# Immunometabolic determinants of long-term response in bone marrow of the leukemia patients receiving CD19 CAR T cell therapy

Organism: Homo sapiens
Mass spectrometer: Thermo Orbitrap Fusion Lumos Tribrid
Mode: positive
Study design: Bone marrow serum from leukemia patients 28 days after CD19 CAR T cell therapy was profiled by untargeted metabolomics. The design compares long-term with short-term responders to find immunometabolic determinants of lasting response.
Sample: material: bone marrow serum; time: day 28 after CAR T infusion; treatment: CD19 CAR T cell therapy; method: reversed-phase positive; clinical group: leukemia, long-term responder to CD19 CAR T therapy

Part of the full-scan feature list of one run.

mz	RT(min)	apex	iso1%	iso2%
760.1255	10.92	1.6e6	-	-
771.9345	10.92	1.3e6	-	-
742.7164	10.92	1.3e6	-	-
824.5726	10.92	1.1e6	-	-
668.2989	10.92	1.0e6	-	-
727.8507	10.92	1.0e6	-	-
501.1069	10.92	1.0e6	-	-
745.6789	10.92	9.6e5	-	-
818.7635	10.92	9.2e5	-	-
847.9829	10.92	9.1e5	-	-
760.3249	10.92	8.8e5	-	-
272.1494	10.92	8.2e5	-	-
789.7079	10.92	8.1e5	-	-
352.1782	10.92	3.8e6	-	-
361.1672	10.92	3.3e6	-	-
362.1655	10.92	2.7e6	-	-
332.2069	10.92	2.2e6	-	-
762.5281	10.92	1.4e6	-	-
670.2986	10.92	1.4e6	-	-
354.1734	10.92	1.4e6	-	-
838.5732	10.92	1.2e6	-	-
789.5440	10.92	1.2e6	-	-
742.3143	10.92	1.2e6	-	-
699.4836	10.92	1.0e6	80	-
531.4076	10.92	9.8e5	-	-
827.3693	10.92	9.3e5	-	-
478.3011	10.92	9.3e5	-	-
810.5610	10.92	9.2e5	-	-
334.2224	10.92	8.9e5	-	-
848.5770	10.92	8.8e5	-	-
780.5462	10.93	2.6e6	-	-
565.5664	10.93	2.5e6	-	-
679.4483	10.93	1.6e6	-	-
502.1049	10.93	1.4e6	-	-
697.4794	10.93	1.4e6	-	-
733.7098	10.93	1.3e6	-	-
727.4997	10.93	1.3e6	-	-
684.9740	10.93	1.2e6	-	-
725.5032	10.93	1.2e6	-	-
811.8886	10.93	1.2e6	-	-
713.4975	10.93	1.1e6	-	-
780.3395	10.93	1.1e6	-	-
744.2713	10.93	1.1e6	-	-
330.2276	10.93	1.0e6	-	-
804.7170	10.93	1.0e6	-	-
734.5027	10.93	9.4e5	-	-
267.1590	10.93	9.2e5	-	-
294.1338	10.93	9.1e5	-	-
767.8602	10.93	8.5e5	-	-
360.2380	10.94	1.7e6	-	-
721.4977	10.94	1.3e6	-	-
738.5077	10.94	1.3e6	-	-
763.1907	10.94	1.2e6	-	-
750.8503	10.94	1.1e6	-	-
702.1528	10.94	9.7e5	172	-
305.2688	10.94	9.0e5	-	-
728.1850	10.94	8.9e5	-	-
721.6997	10.94	8.2e5	-	-
707.9972	10.94	8.2e5	-	-
488.2853	10.94	8.0e5	-	-
777.5364	10.95	3.1e6	-	-
809.5561	10.95	1.9e6	-	-
726.6697	10.95	1.4e6	-	-
694.6486	10.95	1.4e6	-	-
771.7330	10.95	1.3e6	-	-
716.4951	10.95	1.3e6	104	-
363.3260	10.95	1.1e6	-	-
807.0547	10.95	1.1e6	-	-
809.7581	10.95	9.8e5	-	-
754.3245	10.95	9.7e5	-	-
723.9998	10.95	8.9e5	161	-
453.3186	10.96	3.1e6	-	-
381.3363	10.96	2.5e6	-	-
748.5165	10.96	2.4e6	-	-
724.5039	10.96	2.2e6	-	-
426.3942	10.96	1.8e6	-	-
741.5104	10.96	1.7e6	-	-
804.5510	10.96	1.5e6	-	-
771.5326	10.96	1.5e6	-	-
743.5101	10.96	1.4e6	70	-
726.5033	10.96	1.4e6	-	-
724.7045	10.96	1.3e6	-	-
818.5620	10.96	1.3e6	-	-
112.5196	10.96	1.3e6	-	-
704.2895	10.96	1.2e6	-	-
758.1886	10.96	1.2e6	101	-
762.7292	10.96	1.1e6	-	-
660.4627	10.96	1.1e6	-	-
413.3263	10.96	1.1e6	-	-
825.5809	10.96	9.9e5	-	-
828.5650	10.96	9.6e5	-	-
519.4037	10.96	9.6e5	-	-
183.1017	10.96	8.8e5	-	-
700.4855	10.96	8.2e5	-	-
372.2379	10.96	8.1e5	-	-
707.7476	10.96	8.1e5	-	-
122.0964	10.97	4.3e6	-	-
178.2886	10.97	4.2e6	-	-
742.5159	10.97	2.2e6	-	-
756.0208	10.97	1.6e6	-	-
762.9287	10.97	1.4e6	-	-
734.0073	10.97	1.3e6	-	-
683.8767	10.97	1.1e6	-	-
758.0215	10.97	1.1e6	108	-
696.4773	10.97	9.6e5	-	-
101.0114	10.97	9.5e5	-	-
814.5600	10.97	8.3e5	-	-
733.5096	10.98	1.8e6	74	-
897.6132	10.98	1.0e6	-	-
839.5798	10.98	9.4e5	-	-
821.7297	10.98	9.2e5	-	-
763.1298	10.98	8.9e5	-	-
804.8850	10.98	7.8e5	-	-
269.2264	10.99	3.3e6	-	-
190.0009	10.99	3.2e6	-	-
577.1591	10.99	1.5e6	-	-
799.5507	10.99	1.4e6	-	-
224.1233	10.99	1.3e6	-	-
751.1856	10.99	1.3e6	-	-
288.1808	10.99	8.3e5	-	-
775.3668	10.99	7.9e5	-	-
850.5884	11.00	1.9e6	-	-
800.7526	11.00	1.8e6	-	-
821.5646	11.00	1.8e6	-	-
255.6455	11.00	1.7e6	-	-
816.5593	11.00	1.4e6	-	-
741.1781	11.00	1.3e6	-	-
800.9526	11.00	1.2e6	-	-
535.3978	11.00	1.1e6	-	-
425.1780	11.00	1.1e6	-	-
588.5517	11.00	1.0e6	-	-
463.3399	11.00	7.8e5	-	-
497.3433	11.01	1.8e6	-	-
806.8871	11.01	1.1e6	-	-
801.1541	11.01	9.6e5	-	-
351.1781	11.01	8.8e5	-	-
803.7559	11.01	8.3e5	-	-
753.7235	11.01	7.8e5	-	-
318.1912	11.02	3.0e6	-	-
772.5297	11.02	1.3e6	-	-
797.5489	11.02	1.3e6	-	-
758.3573	11.02	1.2e6	-	-
795.3074	11.02	1.0e6	-	-
724.9048	11.02	1.0e6	-	-
559.3971	11.02	9.4e5	-	-
859.5930	11.02	8.9e5	-	-
804.6021	11.02	8.7e5	-	-
768.0289	11.02	8.1e5	-	-
955.5628	11.03	3.7e6	51	-
721.3292	11.03	3.2e6	58	-
141.9936	11.03	3.1e6	-	-
451.3033	11.03	2.1e6	-	-
587.5485	11.03	2.0e6	-	-
381.1884	11.03	2.0e6	-	-
731.5006	11.03	1.9e6	-	-
768.5273	11.03	1.4e6	-	-
781.5527	11.03	1.4e6	-	-
379.1915	11.03	1.4e6	-	-
448.2905	11.03	1.3e6	-	-
528.1206	11.03	1.2e6	-	-
423.2359	11.03	1.2e6	-	-
888.6092	11.03	1.1e6	-	-
534.3273	11.03	9.4e5	-	-
497.2723	11.03	9.1e5	-	-
383.1677	11.03	8.8e5	-	-
441.2095	11.03	8.6e5	-	-
511.2516	11.03	8.5e5	-	-
497.2357	11.03	8.2e5	-	-
272.1492	11.03	8.1e5	-	-
770.3668	11.04	4.2e6	44	36
338.1654	11.04	4.0e6	-	-
760.5243	11.04	1.8e6	-	-
367.1728	11.04	1.8e6	-	-
411.1993	11.04	1.7e6	-	-
162.9674	11.04	1.6e6	-	-
425.2149	11.04	1.4e6	-	-
402.2488	11.04	1.4e6	-	-
719.3320	11.04	1.2e6	-	-
439.1940	11.04	1.2e6	-	-
395.1677	11.04	1.1e6	-	-
685.4359	11.04	1.1e6	-	-
386.2538	11.04	1.1e6	-	-
812.7591	11.04	1.1e6	-	-
453.2095	11.04	1.0e6	-	-
423.1992	11.04	9.5e5	-	-
829.5627	11.04	9.1e5	-	-
409.1833	11.04	8.5e5	-	-
441.2462	11.04	8.1e5	-	-
393.1884	11.04	8.0e5	-	-
421.2199	11.04	7.8e5	-	-
467.2614	11.04	7.8e5	-	-
323.1467	11.05	2.1e6	-	-
397.1833	11.05	1.8e6	-	-
309.1312	11.05	1.6e6	-	-
439.2304	11.05	1.5e6	-	-
672.5261	11.05	1.5e6	58	-
477.3551	11.05	1.4e6	-	-
137.0961	11.05	1.3e6	-	-
773.0326	11.05	1.3e6	-	-
517.3873	11.05	1.1e6	-	-
